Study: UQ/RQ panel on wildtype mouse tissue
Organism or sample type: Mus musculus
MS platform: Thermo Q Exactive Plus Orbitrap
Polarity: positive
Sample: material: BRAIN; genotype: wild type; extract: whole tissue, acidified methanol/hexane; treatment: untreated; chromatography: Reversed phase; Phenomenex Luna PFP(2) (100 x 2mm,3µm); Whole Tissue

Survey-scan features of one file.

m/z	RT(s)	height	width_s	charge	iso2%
855.481	584	3.1e5	3	2	-
833.586	584	2.3e5	1	-	-
798.597	584	2.2e5	1	-	-
841.984	584	2.0e5	2	2	-
764.814	584	1.9e5	6	1	-
737.582	584	1.8e5	9	-	-
817.545	584	1.7e5	1	-	-
870.466	584	1.7e5	2	2	-
879.479	584	1.5e5	3	2	-
785.602	584	1.5e5	2	-	-
775.603	584	1.4e5	4	-	-
878.461	584	1.3e5	2	2	-
865.977	584	1.3e5	2	2	-
782.031	584	1.3e5	3	1	-
868.989	584	1.3e5	3	-	-
813.516	584	1.2e5	1	-	-
852.958	584	1.2e5	2	-	-
931.463	584	1.2e5	2	1	-
760.809	584	1.2e5	7	-	-
655.564	584	1.2e5	3	-	-
839.950	584	1.1e5	2	-	-
832.996	584	1.1e5	2	-	-
872.471	584	1.1e5	3	-	-
893.461	584	6.8e5	2	1	34
848.461	584	4.4e5	3	1	-
857.957	584	2.8e5	2	1	-
828.488	584	2.2e5	2	2	-
829.983	584	2.0e5	3	2	-
840.984	584	1.3e5	1	-	-
886.453	584	1.3e5	1	-	-
866.983	584	1.2e5	3	-	-
861.973	584	1.1e5	2	1	-
606.552	584	1.1e5	3	-	-
800.506	584	1.1e5	1	-	-
853.959	584	1.1e5	2	-	-
846.990	584	1.0e5	1	-	-
849.981	584	1.0e5	3	-	-
876.974	584	1.0e5	1	2	-
790.534	584	6.2e6	14	1	20
763.603	584	7.1e5	10	-	-
857.424	584	5.2e5	2	1	-
651.533	584	5.1e5	13	1	15
649.519	584	3.3e5	10	1	-
846.458	584	3.1e5	3	-	-
783.997	584	1.9e5	3	-	-
864.992	584	1.5e5	2	2	-
847.972	584	1.4e5	2	-	-
760.874	584	1.4e5	7	1	-
828.020	584	1.3e5	1	-	-
848.962	584	1.3e5	1	-	-
814.031	584	1.2e5	2	-	-
892.967	584	1.1e5	3	-	-
881.512	585	3.2e5	4	-	-
853.479	585	2.8e5	1	-	-
850.975	585	1.7e5	2	2	-
874.487	585	1.6e5	3	-	-
820.012	585	1.6e5	1	-	-
883.435	585	1.6e5	2	-	-
819.494	585	1.5e5	2	-	-
797.004	585	1.3e5	2	-	-
845.470	585	1.2e5	1	-	-
839.558	585	1.0e5	1	-	-
794.563	586	1.2e5	6	-	-
813.699	587	2.4e5	2	-	-
839.549	587	1.4e5	15	-	-
793.554	588	2.3e5	14	-	-
890.464	588	1.3e5	4	-	-
774.580	588	1.7e5	2	-	-
815.692	588	1.0e5	1	-	-
855.416	590	1.8e5	7	-	-
890.636	590	1.5e5	9	1	-
600.508	590	1.4e5	29	-	-
856.408	590	1.9e5	7	-	-
854.412	591	3.4e5	7	-	-
968.488	591	1.3e5	8	-	-
941.479	591	1.1e5	11	-	-
775.553	591	1.4e5	3	-	-
890.462	591	1.8e5	8	1	-
913.450	591	1.1e5	9	1	-
859.556	591	1.7e5	2	-	-
850.477	591	2.3e5	10	1	-
966.487	591	1.2e5	8	1	-
770.517	593	1.0e5	2	-	-
838.419	594	1.1e5	9	-	-
812.602	597	1.8e5	4	-	-
740.523	598	2.8e6	37	-	-
890.641	599	1.0e5	5	-	-
741.526	599	1.3e6	35	-	-
892.522	601	1.6e5	3	1	-
757.556	601	4.4e5	4	-	-
850.563	601	3.7e5	2	1	-
828.557	601	2.1e5	4	-	-
860.526	601	1.7e5	17	-	-
830.570	601	1.7e5	4	1	-
824.546	601	1.7e5	2	1	-
782.568	602	3.9e6	23	1	-
770.507	602	1.4e6	4	1	-
786.496	602	7.0e5	5	1	-
858.523	602	4.6e5	4	-	-
918.545	602	4.2e5	3	1	-
804.558	602	4.1e5	4	1	-
762.485	602	1.7e5	2	-	-
909.545	602	1.7e5	4	-	-
763.498	602	1.6e5	2	-	-
808.470	602	1.4e5	1	1	-
834.486	602	1.0e5	2	1	-
946.585	602	1.0e5	3	1	-
812.527	602	4.4e5	6	1	20
792.489	602	4.1e5	1	1	-
907.522	602	1.2e5	4	1	-
756.552	602	1.0e6	4	-	-
784.580	602	6.0e5	33	-	-
859.532	602	3.0e5	6	-	-
829.562	602	1.0e5	4	-	-
796.567	602	2.8e5	1	-	-
882.515	602	1.2e5	6	-	-
876.566	603	1.2e5	9	-	-
833.589	603	2.5e5	22	-	-
772.511	603	3.3e5	4	-	-
826.577	604	1.8e5	2	1	-
798.539	604	6.9e5	2	1	21
802.455	604	1.6e5	3	1	-
773.523	604	1.3e5	3	-	-
902.586	604	1.0e5	16	-	-
819.639	605	1.0e5	2	-	-
814.659	606	1.9e5	7	-	-
690.506	607	1.0e5	38	-	-
813.696	609	2.2e5	3	-	-
748.528	610	1.0e7	51	1	-
607.506	610	2.1e5	44	-	-
625.518	611	3.4e5	60	-	-
815.697	611	1.1e5	5	-	-
608.513	612	1.0e5	31	-	-
626.522	613	1.6e5	47	-	-
767.541	614	1.6e6	48	-	-
814.656	616	2.2e5	72	-	-
815.699	616	1.0e5	1	-	-
813.695	619	2.4e5	22	-	-
815.697	621	1.1e5	5	-	-
774.542	628	4.3e6	57	1	-
815.693	628	1.0e5	1	-	-
716.524	630	3.1e5	52	-	-
790.550	631	1.0e6	34	-	-
717.525	631	1.4e5	48	-	-
813.678	632	2.3e5	2	-	-
813.544	633	1.0e5	5	-	-
813.678	637	2.2e5	1	-	-
815.684	638	1.1e5	1	-	-
813.695	640	2.1e5	1	-	-
815.691	640	9.8e4	2	-	-
779.547	641	1.6e5	62	-	-
812.544	642	1.7e5	3	-	-
813.695	642	2.1e5	1	-	-
813.545	643	1.0e5	9	-	-
813.695	645	2.2e5	1	-	-
815.692	645	1.1e5	5	-	-
815.696	647	1.0e5	1	-	-
813.679	648	2.3e5	1	-	-
813.679	649	2.1e5	1	-	-
772.529	650	1.4e5	1	-	-
812.545	652	1.8e5	1	1	-
813.679	652	1.9e5	1	-	-
813.680	653	2.1e5	1	-	-
813.696	654	2.0e5	5	-	-
815.690	655	9.9e4	1	-	-
759.591	655	1.5e5	18	-	-
772.511	656	1.7e5	6	-	-
806.450	659	1.0e5	7	-	-
813.680	660	1.9e5	2	-	-
813.696	662	1.8e5	1	-	-
790.533	664	6.1e5	5	-	-
790.558	669	5.5e5	1	-	-
772.514	670	2.1e5	31	-	-
813.681	675	2.0e5	23	-	-
812.544	676	1.8e5	20	-	-
815.537	685	1.7e5	1	-	-
772.530	686	1.3e5	2	-	-
812.544	686	1.6e5	1	1	-
